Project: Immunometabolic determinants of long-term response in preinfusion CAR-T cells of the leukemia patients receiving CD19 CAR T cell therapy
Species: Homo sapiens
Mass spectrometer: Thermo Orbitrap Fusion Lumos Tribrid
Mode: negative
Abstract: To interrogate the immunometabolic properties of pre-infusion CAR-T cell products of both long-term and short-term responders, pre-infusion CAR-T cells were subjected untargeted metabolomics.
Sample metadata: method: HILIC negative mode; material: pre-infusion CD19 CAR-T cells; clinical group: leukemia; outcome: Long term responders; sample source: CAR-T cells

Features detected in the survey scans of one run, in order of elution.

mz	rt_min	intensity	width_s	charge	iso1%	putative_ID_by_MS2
715.2170	9.06	5.2e6	3	1	28	C24H43O24-
202.0644	9.06	2.5e6	4	-	-
202.0900	9.06	2.3e6	3	-	-
558.0652	9.06	1.4e6	4	1	18	C15H22N5O14P2-
202.0931	9.06	1.2e6	4	-	-
202.0962	9.06	7.5e5	3	-	-
75.0088	9.06	6.7e5	2	-	-
379.0862	9.06	6.6e5	6	1	16
202.0995	9.06	5.4e5	5	-	-
195.0450	9.07	1.1e7	48	1	7
112.9857	9.07	8.7e5	6	-	-
513.0867	9.07	8.3e5	4	1	14
154.9753	9.07	7.8e5	2	-	-
201.6831	9.07	4.9e5	3	3	38
78.9591	9.10	3.3e6	2	-	-
173.1044	9.10	4.1e5	6	-	-
140.0119	9.12	8.2e5	16	-	-
96.9602	9.13	5.4e5	6	-	-
333.0595	9.14	7.6e5	4	1	10	C9H18O11P-
606.0752	9.14	3.9e6	3	1	19
117.0194	9.14	1.2e6	5	-	-
75.0088	9.14	7.2e5	6	-	-
445.0534	9.15	7.8e5	4	1	11	Cdp-ethanolamine, C11H20N4O11P2 [M-H]-
254.9132	9.15	4.4e5	11	-	-
244.1415	9.15	4.0e5	5	1	9	C9H18N5O3-
194.9468	9.17	1.6e6	13	-	-
176.9360	9.17	1.0e6	12	-	-
259.0223	9.17	6.4e5	5	1	7
89.0245	9.23	7.8e5	15	-	-	C3H5O3-
75.0088	9.23	7.5e5	8	-	-
85.0044	9.23	3.6e5	11	-	-
78.9591	9.24	4.2e6	6	-	-
141.0170	9.24	1.7e6	194	-	-
174.9470	9.24	1.3e6	32	-	-
216.9283	9.24	8.0e5	31	-	-
426.0224	9.24	7.2e5	9	1	12
178.9728	9.24	4.3e5	36	-	-
198.9184	9.24	3.8e5	29	-	-
133.0143	9.25	3.6e5	7	-	-	C4H5O5-
96.9602	9.27	6.3e6	2	-	-
565.0479	9.28	1.4e6	4	1	15
96.9603	9.30	9.5e6	3	-	-
117.0194	9.30	1.5e6	12	-	-
194.9278	9.30	4.7e5	3	-	-
98.9559	9.30	4.3e5	3	-	-
194.9373	9.30	3.6e5	5	-	-
155.0018	9.31	5.7e5	12	-	-
402.9950	9.32	4.2e5	10	1	10	Uridine 5'-diphosphate, C9H14N2O12P2 [M-H]-
78.9591	9.35	2.9e6	9	-	-
202.0898	9.37	4.0e5	6	-	-
78.9590	9.46	2.7e6	3	-	-
96.9696	9.47	4.2e6	5	-	-
75.0089	9.51	6.3e5	5	-	-
155.0018	9.51	5.5e5	3	-	-
78.9590	9.52	2.5e6	4	-	-
78.9591	9.54	2.1e6	3	-	-
96.9696	9.56	3.8e6	9	-	-
89.0244	9.57	7.0e5	6	-	-	C3H5O3-
155.0018	9.58	5.5e5	35	-	-
172.9579	9.67	5.3e5	58	-	-
202.0900	9.72	4.5e5	4	-	-
201.0263	9.75	5.0e6	18	1	14
238.9812	9.76	4.0e5	18	1	14
202.0898	9.79	3.8e5	6	-	-
96.9696	9.82	1.9e6	5	-	-
268.9420	10.31	4.6e5	89	-	-
232.9753	10.51	1.9e6	127	-	-
111.0200	10.51	3.5e5	23	-	-
111.0200	10.67	3.5e5	3	-	-
210.9098	10.74	3.5e5	95	-	-
75.0087	11.18	8.1e5	164	-	-
111.0200	11.18	4.2e5	33	-	-
112.9993	11.30	3.5e5	14	-	-
217.0028	11.42	1.4e6	47	1	7
134.0472	11.47	1.8e6	205	1	6	Adenine, C5H5N5 [M-H]-
111.0200	11.51	4.2e5	17	-	-
112.9993	11.61	3.5e5	9	-	-
89.0244	11.62	1.1e6	163	-	-	C3H5O3-
111.0200	11.62	4.3e5	10	-	-
191.0198	11.92	2.1e6	202	-	-	Citric acid, C6H8O7 [M-H]-
195.0450	11.92	1.1e6	81	-	-
119.0170	12.18	3.5e5	5	-	-
255.2328	12.44	5.4e5	226	-	-
146.9660	12.90	3.9e5	163	-	-
75.0087	12.98	3.6e5	8	-	-
194.9060	13.13	5.6e5	126	-	-
75.0087	13.67	3.5e5	51	-	-
112.9857	13.84	5.1e6	4	-	-
202.0899	14.08	4.0e5	10	-	-
112.9856	14.18	5.9e6	23	-	-
292.8914	14.29	5.7e5	171	-	-
202.0899	14.44	3.5e5	4	-	-
155.0018	14.45	1.9e6	127	-	-
232.9245	14.52	2.4e6	152	-	-
256.9609	14.52	1.3e6	119	-	-
202.0899	14.52	3.5e5	8	-	-
85.0043	14.63	1.5e6	131	-	-	C2HN2O2-
112.9856	14.67	6.1e6	27	-	-
119.0170	14.71	1.2e6	118	-	-
179.0381	14.75	5.2e5	113	-	-	C6H11O4S-
202.0889	14.78	3.5e5	5	-	-
172.9578	14.84	1.1e6	152	-	-
242.1761	14.84	4.0e5	104	-	-	C13H24NO3-
263.9496	14.87	4.2e5	127	-	-
121.0295	14.89	4.0e5	70	-	-
158.9391	14.90	1.1e6	115	-	-
288.9956	14.92	6.7e5	62	-	-
116.9285	14.93	2.1e6	160	-	-
94.9806	14.95	4.3e5	120	-	-
287.9940	14.96	4.5e6	71	-	-
293.1758	14.96	7.4e5	131	1	19	C17H25O4-
196.9946	14.96	6.7e5	107	-	-
135.9451	14.96	6.3e5	67	-	-
158.9391	14.98	1.1e6	4	-	-
